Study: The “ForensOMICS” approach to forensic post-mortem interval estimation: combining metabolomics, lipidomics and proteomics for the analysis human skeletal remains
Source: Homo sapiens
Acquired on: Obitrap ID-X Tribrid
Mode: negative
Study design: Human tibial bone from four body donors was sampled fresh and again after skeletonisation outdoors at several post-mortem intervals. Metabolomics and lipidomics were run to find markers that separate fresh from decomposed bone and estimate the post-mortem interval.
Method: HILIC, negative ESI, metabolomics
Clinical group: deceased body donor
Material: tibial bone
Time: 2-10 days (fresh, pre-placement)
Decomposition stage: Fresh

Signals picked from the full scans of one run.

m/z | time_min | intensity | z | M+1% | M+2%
1078.838 | 11.13 | 2.7e4 | - | - | -
694.779 | 11.13 | 2.7e4 | - | - | -
531.370 | 11.14 | 2.8e4 | - | - | -
875.611 | 11.15 | 6.8e4 | 1 | 33 | -
724.680 | 11.15 | 6.7e4 | 1 | 51 | -
714.651 | 11.15 | 3.4e4 | 1 | 61 | -
758.677 | 11.16 | 4.9e4 | 1 | 60 | 40
777.590 | 11.16 | 4.2e4 | - | - | -
957.646 | 11.16 | 3.3e4 | - | - | -
798.716 | 11.16 | 3.0e4 | 1 | 63 | -
768.706 | 11.17 | 8.5e4 | 1 | 48 | 19
698.794 | 11.17 | 4.1e4 | - | - | -
846.752 | 11.18 | 1.3e5 | 1 | 60 | -
836.723 | 11.18 | 4.3e4 | 1 | 75 | -
956.648 | 11.19 | 6.7e4 | - | - | -
870.631 | 11.20 | 8.9e4 | 1 | 40 | -
945.644 | 11.20 | 6.4e4 | - | - | -
702.807 | 11.20 | 5.0e4 | - | - | -
759.613 | 11.20 | 3.4e4 | - | - | -
441.279 | 11.20 | 3.3e4 | - | - | -
766.691 | 11.20 | 3.1e4 | 1 | 52 | -
633.342 | 11.20 | 2.9e4 | - | - | -
390.873 | 11.20 | 2.7e4 | - | - | -
644.849 | 11.21 | 1.2e5 | - | - | -
822.611 | 11.21 | 1.2e5 | - | - | -
865.586 | 11.21 | 1.1e5 | 1 | 80 | -
700.794 | 11.21 | 3.2e4 | - | - | -
955.649 | 11.22 | 1.1e5 | - | - | -
990.793 | 11.22 | 3.0e4 | - | - | -
1046.700 | 11.22 | 2.8e4 | - | - | -
848.810 | 11.23 | 3.1e4 | - | - | -
704.809 | 11.24 | 4.0e4 | - | - | -
463.894 | 11.24 | 3.0e4 | - | - | -
430.926 | 11.25 | 3.5e4 | - | - | -
838.781 | 11.26 | 2.8e4 | - | - | -
411.268 | 11.28 | 4.4e4 | - | - | -
941.594 | 11.28 | 3.1e4 | - | - | -
1062.830 | 11.28 | 2.9e4 | - | - | -
855.558 | 11.29 | 4.5e4 | - | - | -
920.599 | 11.29 | 3.8e4 | - | - | -
409.289 | 11.29 | 3.6e4 | - | - | -
466.301 | 11.31 | 3.0e4 | - | - | -
650.866 | 11.32 | 1.2e5 | - | - | -
394.261 | 11.32 | 1.1e5 | - | - | -
483.326 | 11.32 | 9.7e4 | - | - | -
799.592 | 11.32 | 5.9e4 | - | - | -
869.630 | 11.33 | 1.4e5 | - | - | -
954.649 | 11.33 | 1.4e5 | - | - | -
820.736 | 11.33 | 1.1e5 | 1 | 59 | 22
910.680 | 11.33 | 9.2e4 | - | - | -
894.649 | 11.33 | 9.1e4 | - | - | -
836.723 | 11.33 | 9.0e4 | - | - | -
837.726 | 11.33 | 8.0e4 | 1 | 66 | 29
912.678 | 11.33 | 5.9e4 | - | - | -
863.742 | 11.33 | 5.6e4 | 1 | 45 | -
937.699 | 11.33 | 3.5e4 | 1 | 53 | -
810.708 | 11.33 | 3.4e4 | 1 | 80 | 48
1091.844 | 11.33 | 3.2e4 | - | - | -
808.736 | 11.33 | 3.1e4 | - | - | -
377.299 | 11.33 | 3.1e4 | - | - | -
648.368 | 11.34 | 6.8e4 | - | - | -
509.350 | 11.34 | 3.9e4 | - | - | -
580.863 | 11.34 | 3.8e4 | - | - | -
896.652 | 11.34 | 3.4e4 | - | - | -
666.840 | 11.34 | 2.9e4 | - | - | -
798.592 | 11.35 | 1.2e5 | - | - | -
826.586 | 11.35 | 7.7e4 | - | - | -
834.756 | 11.35 | 4.2e4 | 1 | 83 | -
426.846 | 11.35 | 4.1e4 | - | - | -
852.603 | 11.35 | 3.9e4 | - | - | -
856.560 | 11.35 | 2.9e4 | - | - | -
823.616 | 11.36 | 9.0e4 | 1 | 53 | -
562.821 | 11.36 | 5.7e4 | - | - | -
681.506 | 11.36 | 4.4e4 | - | - | -
444.889 | 11.36 | 4.3e4 | - | - | -
770.794 | 11.36 | 4.0e4 | - | - | -
987.693 | 11.36 | 3.6e4 | - | - | -
857.557 | 11.36 | 2.9e4 | - | - | -
442.892 | 11.37 | 1.4e5 | - | - | -
827.584 | 11.37 | 7.7e4 | 1 | 58 | 28
482.331 | 11.37 | 7.4e4 | - | - | -
936.696 | 11.37 | 4.7e4 | - | - | -
780.823 | 11.37 | 4.6e4 | - | - | -
944.621 | 11.37 | 4.5e4 | - | - | -
594.836 | 11.37 | 4.2e4 | - | - | -
395.264 | 11.37 | 2.8e4 | - | - | -
1092.846 | 11.37 | 2.8e4 | - | - | -
933.573 | 11.37 | 2.7e4 | - | - | -
1086.745 | 11.37 | 2.7e4 | - | - | -
566.832 | 11.38 | 7.4e4 | - | - | -
895.653 | 11.38 | 5.3e4 | - | - | -
720.408 | 11.38 | 3.5e4 | - | - | -
662.823 | 11.38 | 3.1e4 | - | - | -
572.849 | 11.39 | 1.2e5 | - | - | -
508.347 | 11.39 | 1.1e5 | - | - | -
718.853 | 11.39 | 8.3e4 | - | - | -
782.721 | 11.39 | 4.0e4 | 1 | 60 | -
738.696 | 11.39 | 2.7e4 | 1 | 60 | -
642.835 | 11.40 | 4.0e4 | - | - | -
812.731 | 11.42 | 3.2e4 | - | - | -
